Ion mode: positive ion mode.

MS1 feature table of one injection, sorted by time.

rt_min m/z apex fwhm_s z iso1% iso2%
3.88 1167.253 2.6e1 3 - - -
3.88 436.162 1.3e1 3 - - -
3.89 587.126 7.7e1 3 - - -
3.89 588.111 1.9e1 4 - - -
3.91 177.047 3.1e1 8 - - -
3.92 169.052 1.7e1 3 - - -
3.92 209.149 7.4e1 3 - - -
3.92 385.117 3.8e1 3 - - -
3.92 645.144 3.1e1 4 - - -
3.92 411.189 2.7e1 3 - - -
3.93 628.133 2.4e1 4 - - -
3.93 1272.201 2.1e1 3 - - -
3.94 349.139 2.4e1 4 - - -
3.95 515.130 8.0e1 4 - - -
3.95 447.086 4.3e1 3 - - -
3.96 787.190 5.1e1 3 - - -
3.97 641.243 2.8e1 4 - - -
3.98 640.265 6.8e1 3 2 51 -
3.98 130.965 4.1e1 5 - - -
3.99 406.174 1.7e1 4 - - -
4.01 128.951 3.3e1 13 - - -
4.01 186.953 2.8e1 5 - - -
4.01 111.979 1.4e1 7 - - -
4.03 209.150 4.4e1 3 - - -
4.03 263.136 1.6e1 7 - - -
4.04 561.031 7.8e1 3 - - -
4.04 155.070 1.8e1 4 - - -
4.04 403.250 1.4e1 5 - - -
4.05 272.110 5.3e1 4 - - -
4.05 569.159 3.0e1 4 - - -
4.05 141.955 2.9e1 7 - - -
4.08 587.119 7.2e1 4 - - -
4.08 956.107 6.4e1 2 - - -
4.08 434.119 2.2e1 5 - - -
4.08 728.187 7.1e1 4 - - -
4.08 1406.141 5.3e1 2 - - -
4.08 481.971 2.4e1 3 - - -
4.08 475.266 1.7e1 3 - - -
4.10 612.160 5.3e1 5 - - -
4.11 450.415 1.7e1 3 - - -
4.12 592.244 2.9e1 6 - - -
4.13 151.035 8.0e1 3 - - -
4.13 447.084 4.7e1 3 - - -
4.14 169.045 3.2e1 3 - - -
4.15 773.189 4.9e1 3 - - -
4.16 664.051 4.9e1 4 - - -
4.16 588.120 4.4e1 4 - - -
4.16 957.123 2.2e1 5 - - -
4.17 619.056 5.7e1 3 - - -
4.17 1185.203 3.1e1 4 - - -
4.17 665.068 3.0e1 6 - - -
4.17 1746.335 2.8e1 2 - - -
4.17 584.103 2.3e1 4 - - -
4.17 310.029 2.2e1 4 - - -
4.18 591.595 2.3e1 3 - - -
4.21 343.142 1.7e1 2 - - -
4.22 634.215 6.1e1 3 - - -
4.22 186.951 2.3e1 5 - - -
4.23 177.047 2.3e1 6 - - -
4.24 141.957 3.3e1 24 - - -
4.24 330.234 1.7e1 4 - - -
4.24 758.189 1.7e1 4 - - -
4.24 145.927 1.5e1 4 - - -
4.26 463.112 2.5e1 3 - - -
4.26 168.061 2.4e1 4 - - -
4.28 449.104 4.9e1 4 - - -
4.28 341.133 1.6e1 6 - - -
4.29 1836.333 4.5e1 4 - - -
4.29 1227.242 2.8e1 4 - - -
4.30 595.733 8.3e1 2 - - -
4.30 1189.289 6.5e1 3 1 84 -
4.30 1838.367 4.2e1 3 - - -
4.30 1245.205 6.9e1 4 - - -
4.30 536.215 6.3e1 3 - - -
4.30 738.055 2.3e1 3 - - -
4.30 450.200 2.2e1 4 - - -
4.30 1241.233 1.7e1 3 - - -
4.30 346.227 1.3e1 4 - - -
4.30 487.004 1.3e1 3 - - -
4.31 636.226 6.5e1 2 - - -
4.32 529.030 3.1e1 5 - - -
4.32 918.363 2.9e1 6 - - -
4.35 611.157 4.1e1 6 - - -
4.35 130.962 3.8e1 5 - - -
4.35 593.140 3.3e1 6 - - -
4.35 579.160 2.9e1 2 1 28 -
4.35 112.010 1.8e1 4 - - -
4.35 209.077 1.6e1 6 - - -
4.36 111.017 2.9e1 13 - - -
4.37 611.144 4.4e1 6 - - -
4.37 608.947 1.6e1 3 - - -
4.37 799.425 1.6e1 2 - - -
4.39 197.075 7.6e1 3 - - -
4.39 811.097 6.1e1 2 - - -
4.39 536.211 5.8e1 3 - - -
4.39 779.155 5.7e1 3 - - -
4.39 105.032 5.3e1 3 - - -
4.39 516.018 1.7e1 5 - - -
4.40 756.174 6.1e1 3 - - -
4.40 202.087 5.2e1 4 - - -
